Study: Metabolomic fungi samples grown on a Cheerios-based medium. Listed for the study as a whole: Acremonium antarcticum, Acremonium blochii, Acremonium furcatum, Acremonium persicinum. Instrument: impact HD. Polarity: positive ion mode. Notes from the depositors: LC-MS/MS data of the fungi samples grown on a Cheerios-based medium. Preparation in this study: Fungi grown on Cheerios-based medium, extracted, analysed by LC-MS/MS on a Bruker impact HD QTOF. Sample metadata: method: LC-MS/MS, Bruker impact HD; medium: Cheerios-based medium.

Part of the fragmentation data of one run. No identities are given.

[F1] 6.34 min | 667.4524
+++ (above 30% of base peak): 375.194, 449.265 | ++ (5-30%): 123.044, 181.083, 209.079, 223.094, 273.125, 333.183, 347.200, 360.214, 376.197, 381.189, 407.240, 421.273, 450.269, 523.340, 524.342, 665.336

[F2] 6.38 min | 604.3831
+++ (above 30% of base peak): 279.158, 535.327, 602.367, 604.381 | ++ (5-30%): 123.042, 181.085, 193.086, 211.093, 237.091, 251.107, 255.124, 279.105, 325.181, 353.173, 407.243, 521.399, 543.382, 601.433

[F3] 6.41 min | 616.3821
+++ (above 30% of base peak): 562.336, 616.382 | ++ (5-30%): 560.322, 563.338 | + (below 5%): 123.042, 137.058, 181.084, 197.079, 244.133, 246.149, 279.157, 290.140, 295.099, 336.147, 369.173, 488.263, 506.273, 561.323

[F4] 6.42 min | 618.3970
+++ (above 30% of base peak): 616.383, 618.396 | ++ (5-30%): 105.035, 295.097, 329.159, 369.173, 477.988, 540.004, 560.321, 562.338 | + (below 5%): 561.326

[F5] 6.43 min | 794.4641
+++ (above 30% of base peak): 407.242, 535.325 | ++ (5-30%): 123.043, 152.079, 237.112, 255.120, 266.149, 279.157, 293.170, 295.152, 325.146, 408.242, 423.239, 509.348, 536.331, 537.324, 551.316, 792.490

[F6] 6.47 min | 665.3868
+++ (above 30% of base peak): 665.387 | ++ (5-30%): 123.042, 137.058, 197.079, 209.080, 237.110, 563.321, 609.322, 662.489, 663.403, 663.475 | + (below 5%): 123.080, 181.085, 223.096, 235.133, 291.158, 295.151, 351.175

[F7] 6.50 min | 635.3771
+++ (above 30% of base peak): 251.092, 269.102, 575.356, 635.375 | ++ (5-30%): 123.042, 187.077, 197.079, 205.088, 209.080, 223.096, 233.081, 252.097, 270.107, 307.156, 325.164, 576.357, 632.408, 633.419

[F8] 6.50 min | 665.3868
+++ (above 30% of base peak): 663.410, 665.386 | ++ (5-30%): 123.043, 137.059, 181.084, 193.082, 197.078, 209.080, 211.095, 223.096, 237.117, 255.120, 265.109, 267.122, 609.317, 662.392, 663.336, 663.449

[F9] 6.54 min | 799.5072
+++ (above 30% of base peak): 799.508 | + (below 5%): 123.042, 137.058, 184.074, 195.098, 211.095, 237.112, 266.149, 279.156, 295.151, 325.146, 407.241, 423.229, 679.402, 695.403, 743.447, 744.449, 797.498

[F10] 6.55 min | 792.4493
+++ (above 30% of base peak): 123.042, 197.079, 255.120, 266.147, 293.136, 307.153, 407.242, 421.221, 577.351 | ++ (5-30%): 181.085, 195.102, 408.241, 422.222, 429.202, 443.181, 503.275, 549.301, 651.422

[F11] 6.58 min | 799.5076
+++ (above 30% of base peak): 799.508 | ++ (5-30%): 279.158, 407.241, 408.245, 488.300, 663.406, 664.412 | + (below 5%): 151.073, 219.125, 266.150, 280.162, 325.146, 360.217, 489.302, 578.356, 665.411, 743.445, 797.494

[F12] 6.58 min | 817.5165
+++ (above 30% of base peak): 817.515 | ++ (5-30%): 756.459, 757.489, 814.517, 815.482 | + (below 5%): 123.042, 195.099, 221.115, 223.097, 237.113, 255.118, 326.176, 344.189, 372.181, 390.191, 758.485, 761.451, 815.417
